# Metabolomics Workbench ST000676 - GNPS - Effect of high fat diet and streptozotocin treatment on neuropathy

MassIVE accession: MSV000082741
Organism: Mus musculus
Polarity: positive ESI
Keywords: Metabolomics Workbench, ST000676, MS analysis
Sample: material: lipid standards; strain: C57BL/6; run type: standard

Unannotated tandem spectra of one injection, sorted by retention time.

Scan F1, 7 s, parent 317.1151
ProductMz: 59.0647 88.1138 98.9763 194.9816 196.9381 216.9492 256.9644 257.0689 257.9667 274.9756 282.2524 298.8773 298.9563 298.9872 299.2874 300.1708 300.2674 317.1139
abundance: 22 19 64 27 32 32 621 21 38 32 71 32 52 26 26 26 23 999

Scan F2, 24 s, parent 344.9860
ProductMz: 104.9923 180.9773 262.9808 344.9845
abundance: 228 38 999 917

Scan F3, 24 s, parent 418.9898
ProductMz: 90.9770 104.9919 172.9781 186.9948 254.9821 255.0573 268.9979 336.9810 337.0545 418.9898
abundance: 24 380 188 927 682 66 999 42 24 928

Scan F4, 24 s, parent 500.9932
ProductMz: 104.9924 172.9779 186.9944 254.9817 255.0600 268.9961 336.9842 337.0672 351.0053 396.9741 418.9890 433.0057 500.9916
abundance: 132 73 484 371 33 943 122 20 116 20 460 197 999

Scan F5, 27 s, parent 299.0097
ProductMz: 59.0633 105.0302 130.9375 135.0027 151.0235 153.0128 180.9810 186.9988 212.9647 217.0473 217.0896 217.1064 220.9154 243.0625 255.0243 270.0668 281.1937 299.0106
abundance: 112 112 967 844 214 113 338 999 107 108 372 94 109 452 307 180 230 712

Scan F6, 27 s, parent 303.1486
ProductMz: 59.0640 62.9822 62.9900 102.1265 104.9947 128.9547 138.9738 199.0291 220.9713 221.1189 226.1188 231.1779 243.0643 268.1977 285.1362 285.2077 286.1607 303.1453
abundance: 16 10 9 21 25 27 17 15 211 39 8 12 16 34 9 18 29 999

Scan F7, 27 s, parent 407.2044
ProductMz: 105.0675 105.0779 106.0703 107.0738 122.0707 123.0733 269.1300 270.1196 280.8955 281.0588 301.1402 301.1534 325.1576 346.9512 362.8922 362.9175 390.1898 407.2062
abundance: 100 93 120 67 86 93 106 85 108 87 350 135 175 72 49 148 999 433

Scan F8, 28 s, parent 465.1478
ProductMz: 104.9921 128.9541 186.9967 268.9957 301.1432 322.9148 322.9528 322.9781 323.0086 338.9948 363.0267 404.9393 421.0020 447.1899 465.1420
abundance: 132 64 202 37 999 30 61 30 30 31 43 85 35 89 240

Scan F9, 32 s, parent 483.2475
ProductMz: 69.0467 97.0767 338.9677 362.9227 378.9605 422.8951 425.1461 483.2451
abundance: 32 757 52 54 74 39 117 999

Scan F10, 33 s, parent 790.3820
ProductMz: 105.0699 121.0646 267.1218 281.1028 387.1793 404.2062 790.3755
abundance: 46 25 72 21 999 666 357

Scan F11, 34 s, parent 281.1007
ProductMz: 107.0868 119.0493 121.0276 122.0351 135.0815 149.0229 150.0262 151.0284 171.0611 205.0862 206.0896 207.0917 221.1499 281.1020
abundance: 39 61 39 36 82 588 809 999 24 41 79 188 27 102

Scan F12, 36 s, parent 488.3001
ProductMz: 74.0978 100.1119 101.0708 102.1283 119.0851 415.2107 488.2986
abundance: 118 6 5 253 6 16 999

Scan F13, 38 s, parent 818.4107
ProductMz: 119.0861 135.0795 281.1391 387.1803 404.2059 415.2110 432.2354 818.4122
abundance: 87 23 42 255 189 999 671 466

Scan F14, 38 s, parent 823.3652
ProductMz: 409.1614 437.1934 823.3651
abundance: 273 999 438

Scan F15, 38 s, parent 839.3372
ProductMz: 425.1358 453.1669 839.3416
abundance: 266 999 228

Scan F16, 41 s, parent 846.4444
ProductMz: 119.0859 135.0804 281.1410 415.2119 432.2372 846.4397
abundance: 82 23 45 999 592 419

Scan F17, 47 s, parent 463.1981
ProductMz: 59.0632 119.0840 120.0893 280.9168 296.8668 298.9084 314.8584 340.9549 341.0130 342.0172 360.9797 402.8940 402.9422 403.1879 417.2256 418.2223 446.1467 463.1980
abundance: 280 17 31 12 21 18 12 13 16 39 48 17 17 14 25 73 15 999

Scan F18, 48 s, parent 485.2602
ProductMz: 71.0622 88.1120 214.9574 216.9756 298.9828 320.9597 364.9937 380.9467 380.9855 417.2181 424.9263 424.9519 424.9962 425.0325 443.0026 467.2109 485.2640
abundance: 177 15 9 9 22 34 37 38 88 52 13 53 13 26 40 14 999

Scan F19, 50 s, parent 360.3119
ProductMz: 105.0333 135.1131 153.1296 163.0747 191.1794 214.9534 240.9839 256.9595 258.9373 301.1412 302.1446 325.2014 325.2458 343.1074 343.1556 343.2553 343.2871 360.3133
abundance: 66 34 22 397 62 131 27 21 20 294 60 27 32 28 85 28 23 999

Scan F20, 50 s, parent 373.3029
ProductMz: 59.0628 88.1128 98.9733 263.2226 263.2418 271.9378 295.1949 297.2476 310.9043 312.9731 313.1419 315.2671 355.0721 355.8911 356.1222 373.3064
abundance: 508 20 12 23 29 170 25 56 19 43 64 90 27 20 50 999

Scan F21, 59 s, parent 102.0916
ProductMz: 58.0672 60.0473 60.0832 61.0688 84.0824 102.0928
abundance: 23 999 144 51 56 879

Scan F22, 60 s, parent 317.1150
ProductMz: 59.0632 88.1136 98.9766 187.1145 196.9497 214.9521 256.9641 257.1843 257.9666 258.2462 274.9758 282.1848 282.2492 298.9437 300.2587 317.1160
abundance: 43 9 43 8 30 38 400 118 35 10 15 35 54 44 21 999

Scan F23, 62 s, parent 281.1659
ProductMz: 65.0412 121.0266 122.0335 123.0329 149.0224 150.0252 151.0287 205.0835 206.0897 207.0910 221.0912 281.1649
abundance: 24 39 45 36 559 800 999 55 109 233 20 256

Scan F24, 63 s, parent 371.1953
ProductMz: 59.0633 129.0511 129.0593 164.9561 166.9480 259.1846 268.2549 268.2682 268.9753 325.9942 371.1987
abundance: 999 59 59 67 45 84 156 515 562 62 834

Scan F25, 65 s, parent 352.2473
ProductMz: 59.0615 74.0979 88.1152 195.1219 274.9449 279.0807 279.0970 289.9094 292.8402 317.1189 335.2190 335.2740 352.2499
abundance: 64 952 39 81 57 43 50 66 22 46 94 61 999

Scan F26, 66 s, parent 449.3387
ProductMz: 59.0635 171.1451 268.0012 322.9743 404.9348 449.3342
abundance: 512 42 53 115 32 999

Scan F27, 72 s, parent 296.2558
ProductMz: 121.0279 149.0228 205.0862 279.1585 296.2555
abundance: 29 999 180 244 108

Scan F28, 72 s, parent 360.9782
ProductMz: 88.0230 116.0538 118.0498 163.0761 164.0780 211.9523 213.9597 240.9845 256.9456 256.9946 278.9529 300.9431 301.0445 301.1384 302.1383 302.1549 344.1548 360.9763
abundance: 27 134 16 33 27 25 62 86 23 26 15 17 19 118 24 12 37 999

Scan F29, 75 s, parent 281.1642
ProductMz: 121.0296 122.0294 123.0322 149.0229 150.0262 151.0277 206.0882 207.0904 265.0181 281.1668
abundance: 25 32 30 538 806 999 79 187 21 290

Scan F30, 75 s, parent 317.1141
ProductMz: 59.0620 98.9737 128.9510 133.1062 154.9320 196.9496 214.9465 216.9484 246.2254 256.2664 256.9633 274.9764 282.2448 300.1467 317.1141
abundance: 22 29 34 14 16 35 18 13 19 29 605 51 55 31 999

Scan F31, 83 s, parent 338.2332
ProductMz: 59.0625 60.0650 60.0826 88.1127 149.0218 171.1363 205.0887 256.9588 277.9130 278.2470 279.0888 280.0961 296.9508 303.1861 321.2002 321.2873
abundance: 999 201 159 39 50 26 37 34 27 21 27 34 38 72 26 29

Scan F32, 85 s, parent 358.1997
ProductMz: 88.1134 98.9779 149.0227 152.0631 165.0798 229.0417 256.9643 274.9767 281.2112 297.9939 313.1375 341.0932 341.2428 358.2012
abundance: 20 23 28 31 23 61 539 36 22 51 22 999 22 185

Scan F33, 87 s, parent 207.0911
ProductMz: 132.0646 146.9186 172.0629 189.0849 190.1102 192.0969
abundance: 186 391 106 999 557 336

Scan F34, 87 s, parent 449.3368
ProductMz: 59.0631 119.0955 301.1295 345.0486 367.0872 449.3387
abundance: 578 13 63 91 93 999

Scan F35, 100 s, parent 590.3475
ProductMz: 88.1129 133.0803 177.1120 247.2096 291.2322 427.2828 427.3159 441.3318 493.4101 503.2414 510.4326 510.4464 529.9559 530.1907 544.9662 573.4043 573.4301 590.3456
abundance: 215 17 6 7 24 6 14 20 16 8 21 11 9 17 7 70 36 999

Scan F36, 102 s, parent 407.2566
ProductMz: 129.0544 129.1010 155.0089 223.0610 253.2503 282.0486 284.9271 286.9783 298.0750 301.1386 326.8572 338.9720 344.9056 346.8466 349.0594 372.0946 390.1069 407.2570
abundance: 33 49 258 29 59 31 31 31 33 128 29 26 34 28 30 51 62 999

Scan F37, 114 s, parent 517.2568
ProductMz: 105.0709 119.0849 133.0678 229.1234 235.1487 239.0967 249.1099 263.1271 323.2355 383.1865 394.8771 396.9187 397.1781 456.9321 456.9658 457.0238 458.2799 517.2569
abundance: 33 206 43 15 15 33 46 43 17 81 19 24 96 46 31 21 31 999

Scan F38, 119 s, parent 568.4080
ProductMz: 104.1073 184.0727 492.3434 510.3549 568.4083
abundance: 20 108 67 999 154

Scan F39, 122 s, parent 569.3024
ProductMz: 184.0733 185.0767 493.3492 510.3564 511.3593
abundance: 92 24 54 154 999

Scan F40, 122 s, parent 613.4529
ProductMz: 104.1082 301.1337 335.1101 335.1274 335.1493 473.2765 510.3464 511.3472 512.3691 532.3414 549.3088 551.3089 551.3368 553.3021 582.3047 613.4572
abundance: 126 7 6 47 5 27 7 42 23 12 8 15 21 8 8 999

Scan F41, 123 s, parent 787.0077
ProductMz: 473.2639 532.3383 533.3392 787.0132
abundance: 181 999 31 280

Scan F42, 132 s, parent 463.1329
ProductMz: 207.0358 223.0641 265.0198 267.0006 281.0479 297.0782 297.0904 340.8666 341.0247 342.0199 342.9836 355.0688 358.9341 371.0952 371.1136 430.0919 445.1343 463.1379
abundance: 402 658 197 127 999 246 353 103 138 224 149 316 235 185 161 219 124 341

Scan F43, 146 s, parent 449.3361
ProductMz: 59.0625 171.1418 268.9728 282.9439 301.1408 344.9629 367.1166 386.8776 386.9343 388.9080 388.9480 389.0332 391.2186 391.3706 404.9510 405.0135 431.2681 449.3382
abundance: 382 24 11 11 20 31 19 13 20 17 30 30 15 10 17 14 14 999

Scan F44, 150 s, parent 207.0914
ProductMz: 59.0483 131.0876 148.1161 151.0248 164.9515 165.9619 165.9877 172.1024 189.0463 190.0850 207.0950
abundance: 52 233 82 999 261 218 262 267 373 93 999

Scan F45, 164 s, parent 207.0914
ProductMz: 65.0393 119.0939 148.1109 150.0271 151.0248 165.1041 165.9489
abundance: 345 93 104 105 999 220 193

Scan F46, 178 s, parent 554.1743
ProductMz: 207.0312 223.0630 266.9983 281.0506 297.0827 341.0176 355.0693 371.1007 429.0910 445.1210 519.1382 537.1475 554.1744
abundance: 71 222 141 179 57 33 601 999 20 26 58 100 306

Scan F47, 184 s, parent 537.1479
ProductMz: 207.0318 223.0602 266.9960 281.0464 282.0553 355.0693 371.1017 372.9443 414.8627 430.9041 476.8940 476.9326 477.1652 493.1321 496.2006 504.1003 520.1298 537.1426
abundance: 119 169 151 127 213 822 999 93 126 143 150 195 180 92 107 123 259 438

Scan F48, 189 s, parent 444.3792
ProductMz: 59.0632 98.9809 100.1107 185.1171 301.1493 309.2073 310.2147 327.2195 328.2238 366.2325 384.2459 384.2682 427.3080 427.3605 444.3762
abundance: 164 21 29 50 30 386 999 50 96 20 127 78 63 57 414

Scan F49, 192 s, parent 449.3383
ProductMz: 59.0627 104.9923 315.2265 367.2824 389.2644 449.3373
abundance: 199 73 70 999 211 395

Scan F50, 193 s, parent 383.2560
ProductMz: 301.0727 301.1401 309.2104 323.2237 383.2552
abundance: 21 999 167 59 986

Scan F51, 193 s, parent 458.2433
ProductMz: 114.0893 127.9681 145.9809 153.0139 163.9859 187.9841 205.9976 322.1585 322.1729 323.1584 324.1870 327.2914 398.2208 423.2662 423.3178 440.2365 441.3175 458.2425
abundance: 10 15 37 26 16 22 151 10 14 14 460 217 172 12 39 208 76 999

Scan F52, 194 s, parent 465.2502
ProductMz: 120.9633 120.9678 186.9958 213.0019 301.1461 317.9901 323.2276 325.2176 383.2549 391.2112 391.2373 405.2175 405.3181 417.2088 421.0029 430.2823 448.1181 465.2501
abundance: 9 20 53 64 155 15 20 20 133 164 9 83 17 40 23 55 24 999

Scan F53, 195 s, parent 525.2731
ProductMz: 213.0014 367.2855 391.2137 405.2362 465.2494 525.2726
abundance: 49 23 182 40 999 412

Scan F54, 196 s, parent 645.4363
ProductMz: 301.1405 367.2801 645.4320
abundance: 999 122 285

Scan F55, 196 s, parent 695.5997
ProductMz: 351.3071 580.5369 695.5960
abundance: 999 575 359

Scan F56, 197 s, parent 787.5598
ProductMz: 309.2104 383.2407 401.2589 443.2656 635.4921 653.4980 727.5409 787.5558
abundance: 133 58 26 632 61 54 284 999

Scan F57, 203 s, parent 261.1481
ProductMz: 98.9748 99.9790 140.0001 140.9964 141.0080 141.0400 158.9896 159.0238 160.0345 201.0374 201.0645
abundance: 999 349 326 47 140 47 50 199 199 112 279

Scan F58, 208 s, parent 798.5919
ProductMz: 149.0230 167.0352 261.1476 279.1588 391.2844 408.3105 798.5900
abundance: 144 49 25 64 999 49 195

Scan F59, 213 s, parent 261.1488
ProductMz: 54.9886 98.9756 99.9790 109.1038 140.0009 141.0014 158.9966 159.0293 159.9037 160.0073 160.0361 178.9651 200.0238 200.0592 201.0251 201.0569 220.0508 243.1334
abundance: 98 999 405 89 340 269 392 440 107 417 566 76 333 67 281 608 280 132

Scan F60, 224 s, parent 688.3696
ProductMz: 149.0216 261.1391 279.1557 280.1640 281.1633 391.2791 391.2920 392.2821 393.2882 431.2156 431.2312 503.3041 511.2440 549.2723 551.2761 671.3386 671.5021 688.3666
abundance: 213 58 138 166 78 158 54 151 276 142 94 119 70 169 324 535 174 999

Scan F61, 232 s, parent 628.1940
ProductMz: 207.0323 223.0633 241.0742 266.9987 281.0511 297.0829 341.0177 355.0685 371.1005 389.1118 429.0892 445.1210 593.1586 611.1661 628.1940
abundance: 49 215 34 148 159 71 148 804 999 25 136 263 83 65 835

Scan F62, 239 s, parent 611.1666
ProductMz: 221.0835 223.0624 266.9927 281.0573 355.0522 355.0702 356.0727 371.1053 380.8724 444.8680 460.8220 530.8425 548.9248 548.9526 550.9379 574.8787 592.7978 611.1678
abundance: 88 124 175 120 224 314 314 653 139 100 102 82 139 306 474 228 260 999

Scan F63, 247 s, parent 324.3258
ProductMz: 86.0958 121.0285 149.0223 205.0839 279.0917 279.1585 307.1729 324.3250
abundance: 11 14 498 217 27 483 12 999

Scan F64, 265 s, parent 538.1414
ProductMz: 207.0315 223.0635 281.0514 297.0831 299.0629 415.0392 503.1062 521.1201 538.1462
abundance: 359 999 840 104 193 32 107 509 522

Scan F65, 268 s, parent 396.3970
ProductMz: 59.0626 88.1107 118.1210 172.0329 275.9240 289.9436 295.1950 335.9364 338.3492 351.3410 361.2297 361.2592 361.2833 378.1309 378.2092 379.3161 379.3670 396.3939
abundance: 701 29 42 25 93 67 54 23 23 240 24 48 24 36 49 76 37 999

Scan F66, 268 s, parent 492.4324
ProductMz: 102.1281 149.0244 391.2856
abundance: 999 23 31

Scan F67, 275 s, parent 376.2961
ProductMz: 59.0601 71.0886 81.0736 128.9479 249.2532 256.9591 257.9672 267.2709 315.8896 316.0083 341.3046 341.3247 358.2368 359.3160 376.2959
abundance: 9 10 11 9 25 113 13 48 21 50 284 58 30 317 999

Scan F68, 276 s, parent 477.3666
ProductMz: 59.0625 86.0707 87.0893 88.1114 167.0302 199.0986 301.1390 376.2978 416.9946 433.2673 436.3281 477.3709
abundance: 470 127 31 31 29 78 38 150 23 69 77 999

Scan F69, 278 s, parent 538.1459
ProductMz: 147.0656 207.0302 221.0812 223.0618 248.9916 265.0224 281.0511 297.0803 299.0602 326.9644 341.0145 384.9545 400.9856 415.0333 489.0532 503.1089 521.1163 538.1434
abundance: 41 205 26 582 31 28 869 131 104 49 32 25 97 78 51 285 999 533

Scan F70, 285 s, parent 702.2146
ProductMz: 207.0318 223.0632 266.9990 281.0509 297.0819 315.0927 341.0165 355.0696 371.1009 429.0884 445.1199 463.1295 503.1082 519.1392 651.1437 667.1765 685.1846 702.2128
abundance: 24 105 69 122 79 26 204 460 500 349 352 16 16 33 18 119 24 999

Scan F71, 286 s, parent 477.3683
ProductMz: 59.0623 88.1125 148.0670 149.0238 301.1354 391.2856 414.9265 416.8650 416.9169 416.9817 417.0250 417.2455 419.0999 432.9884 436.3025 460.2667 460.2859 477.3704
abundance: 330 11 10 31 24 32 16 10 26 16 16 10 13 10 10 21 38 999

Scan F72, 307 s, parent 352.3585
ProductMz: 74.0978 86.0969 279.0934 352.3573
abundance: 305 9 14 999

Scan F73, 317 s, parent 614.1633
ProductMz: 207.0320 209.0305 223.0640 224.0669 225.0629 281.0515 282.0512 283.0489 297.0808 298.0839 299.0811 301.0602 355.0691 356.0688 357.0692 373.0914 597.1370 614.1646
abundance: 51 35 132 54 71 453 218 413 286 139 345 46 241 126 433 51 287 999

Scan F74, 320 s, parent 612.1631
ProductMz: 207.0328 223.0634 265.0237 267.0004 281.0513 297.0822 299.0614 355.0698 371.1002 373.0780 487.0637 595.1381 612.1643
abundance: 106 260 25 58 843 559 100 805 65 79 17 235 999
